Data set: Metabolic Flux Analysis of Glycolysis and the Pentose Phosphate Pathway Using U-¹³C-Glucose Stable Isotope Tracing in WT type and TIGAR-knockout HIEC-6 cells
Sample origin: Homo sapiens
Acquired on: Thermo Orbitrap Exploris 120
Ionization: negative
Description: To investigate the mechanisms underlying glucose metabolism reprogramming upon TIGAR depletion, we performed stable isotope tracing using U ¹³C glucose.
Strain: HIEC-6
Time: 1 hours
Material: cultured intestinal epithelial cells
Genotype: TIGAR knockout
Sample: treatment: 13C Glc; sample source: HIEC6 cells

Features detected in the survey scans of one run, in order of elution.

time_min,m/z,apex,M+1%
6.27,592.9958,2.4e5,-
6.27,565.9005,1.9e5,-
6.27,499.9525,1.8e5,-
6.27,201.0255,1.4e6,8
6.27,178.8843,1.1e6,-
6.27,482.9394,9.7e5,-
6.27,96.9696,9.5e5,-
6.27,392.9033,9.5e5,14
6.27,527.9578,8.0e5,25
6.27,191.0197,7.2e5,11
6.27,135.8948,6.3e5,-
6.27,410.9139,4.7e5,18
6.27,534.4475,3.9e5,58
6.27,609.9608,3.4e5,33
6.27,111.0088,3.1e5,-
6.27,426.8536,3.1e5,-
6.27,198.8932,2.9e5,-
6.27,483.9362,2.7e5,-
6.27,264.4739,2.2e5,-
6.27,549.9397,2.2e5,-
6.27,280.9493,1.4e6,5
6.27,527.9703,1.1e6,-
6.27,798.9303,2.9e5,79
6.27,810.4203,1.9e5,-
6.27,556.4236,1.9e5,-
6.27,603.9565,1.9e5,-
6.28,136.8920,1.5e6,-
6.28,516.9731,5.8e5,38
6.28,544.9321,2.9e5,-
6.28,346.0557,2.4e5,-
6.28,296.8201,9.6e5,-
6.28,281.4476,3.5e5,-
6.29,158.9391,1.1e6,-
6.29,117.9287,1.1e6,-
6.29,304.9790,5.9e5,-
6.29,191.9838,5.5e5,-
6.29,838.3821,2.1e5,-
6.29,549.9522,2.0e5,-
6.29,425.0807,5.5e5,-
6.29,625.9342,2.7e5,-
6.29,573.3985,2.5e5,-
6.30,682.8652,3.7e5,-
6.30,297.8202,2.4e5,-
6.30,229.0466,7.3e5,8
6.30,346.9824,6.0e5,12
6.30,247.0572,3.5e5,-
6.30,266.9090,2.5e5,-
6.30,202.0263,1.9e5,-
6.31,338.0664,1.1e6,11
6.31,135.8948,6.9e5,-
6.31,437.9915,4.1e5,15
6.31,117.9287,1.1e6,-
6.31,168.9894,5.7e5,-
6.31,314.7846,2.1e5,-
6.32,316.7790,1.1e6,32
6.33,117.9287,1.3e6,-
6.33,118.9269,3.4e5,-
6.33,275.0174,2.0e5,-
6.34,216.8564,4.2e5,-
6.35,117.9287,1.5e6,-
6.36,388.9930,1.8e5,-
6.36,99.9257,4.0e5,-
6.36,402.0108,2.0e5,-
6.37,135.8948,9.6e5,-
6.37,261.0728,3.4e5,-
6.37,168.9893,5.4e5,-
6.37,271.0572,2.0e5,-
6.38,275.0885,2.4e5,18
6.38,158.9391,8.8e5,-
6.38,354.0612,7.2e5,12
6.38,132.9002,4.3e5,-
6.39,137.8918,2.9e5,-
6.41,610.0900,4.6e5,14
6.41,117.9287,1.6e6,-
6.41,132.9002,4.3e5,-
6.41,118.9269,3.9e5,-
6.42,158.9391,8.6e5,4
6.42,191.9838,4.8e5,-
6.44,742.0683,7.8e5,24
6.44,191.9838,5.0e5,-
6.44,620.0201,3.4e5,-
6.45,114.9341,7.5e5,-
6.45,117.9287,1.6e6,-
6.45,192.9114,1.1e6,-
6.45,176.8953,8.5e5,-
6.46,78.9590,5.9e5,-
6.46,137.8919,3.0e5,-
6.47,213.9083,2.3e5,-
6.48,117.9287,1.6e6,-
6.48,192.9114,1.1e6,-
6.48,114.9341,7.3e5,-
6.48,191.9838,4.9e5,-
6.48,141.0169,1.1e6,-
6.50,141.0169,1.1e6,5
6.51,117.9287,1.6e6,-
6.51,236.9712,1.1e6,-
6.51,191.9839,5.4e5,-
6.52,99.9257,3.6e5,-
6.52,190.9860,2.0e5,-
6.52,192.9114,1.2e6,-
6.52,180.8421,1.9e5,-
6.54,117.9287,1.5e6,-
6.54,99.9257,3.7e5,-
6.55,176.8953,9.3e5,-
6.56,316.8901,5.2e5,-
6.56,238.9129,2.1e5,-
6.56,199.8510,6.2e5,-
6.57,99.9257,3.3e5,-
6.57,193.0263,3.0e5,-
6.57,73.0295,2.2e5,-
6.57,74.1187,2.0e5,-
6.58,679.5538,2.2e5,57
6.58,689.0463,6.0e5,-
6.58,678.5547,2.0e5,-
6.59,690.0446,6.6e5,-
6.59,201.0255,4.2e5,-
6.59,324.9145,1.8e5,-
6.59,168.9893,5.7e5,-
6.59,96.9696,5.1e5,-
6.59,554.1232,4.0e5,-
6.59,112.0121,3.2e5,-
6.59,74.2298,2.3e5,-
6.59,350.8605,1.9e5,-
6.59,287.9210,4.2e5,15
6.59,667.5640,3.7e5,-
6.59,187.9957,2.0e5,-
6.60,487.9780,4.8e5,-
6.60,599.8998,3.8e5,-
6.60,603.4717,2.6e5,117
6.60,74.2296,2.5e5,-
6.60,613.0486,2.1e5,24
6.60,651.0945,2.0e5,46
6.60,156.9446,1.8e5,-
6.60,338.0487,1.0e6,-
6.60,269.4357,5.2e5,-
6.60,649.1016,2.8e5,-
6.60,306.0572,2.3e5,-
6.60,881.5883,2.1e5,91
6.61,306.0766,1.5e6,10
6.61,362.9940,1.3e6,10
6.61,193.0264,1.2e6,21
6.61,334.0260,1.1e6,24
6.61,274.8722,7.1e5,-
6.61,296.0634,4.2e5,-
6.61,363.9916,3.8e5,-
6.61,335.0245,2.5e5,-
6.61,539.8788,1.5e6,11
6.61,306.0666,1.0e6,25
6.61,111.0088,1.0e6,-
6.61,402.9949,8.9e5,10
6.61,671.0561,5.6e5,25
6.61,111.0200,4.8e5,-
6.61,178.8843,4.6e5,-
6.61,668.5622,4.1e5,-
6.61,427.8515,3.5e5,-
6.61,143.0462,2.7e5,-
6.61,709.0754,2.4e5,-
6.61,635.1211,2.3e5,-
6.61,173.0091,2.1e5,-
6.61,232.9536,1.9e5,-
6.62,670.0611,1.0e6,-
6.62,361.9962,9.1e5,-
6.62,281.0375,8.2e5,-
6.62,634.1300,6.9e5,17
6.62,254.0783,5.0e5,13
6.62,114.9493,4.3e5,-
6.62,74.1187,3.2e5,-
6.62,459.9124,3.1e5,-
6.62,196.0365,2.4e5,-
6.62,650.0946,2.4e5,-
6.62,910.5473,2.3e5,39
6.62,558.0378,1.8e5,67
6.62,78.9590,1.3e6,-
6.62,128.0353,8.2e5,-
6.62,203.0866,7.5e5,-
6.62,197.8950,4.7e5,-
6.62,631.0589,4.2e5,-
6.62,201.0709,4.1e5,-
6.62,133.0143,3.6e5,-
6.62,564.9518,3.5e5,29
6.63,113.0155,3.2e5,-
6.63,159.9392,3.2e5,-
6.63,538.0218,2.6e5,-
6.63,194.9009,2.6e5,-
6.63,251.9616,2.0e5,-
6.63,655.1089,5.9e5,-
6.63,380.9627,4.8e5,19
6.63,178.8843,4.6e5,-
6.63,691.0420,3.7e5,-
6.63,650.5959,2.2e5,-
6.63,194.9005,2.2e5,-
6.63,229.9519,2.1e5,-
6.64,504.9432,4.1e5,-
6.64,921.5381,1.9e5,66
6.64,442.0170,5.7e5,-
6.64,269.9104,4.8e5,-
6.64,679.0540,2.5e5,-
6.65,503.1806,1.9e5,51
6.65,117.9287,1.2e6,-
6.65,99.9257,3.4e5,-
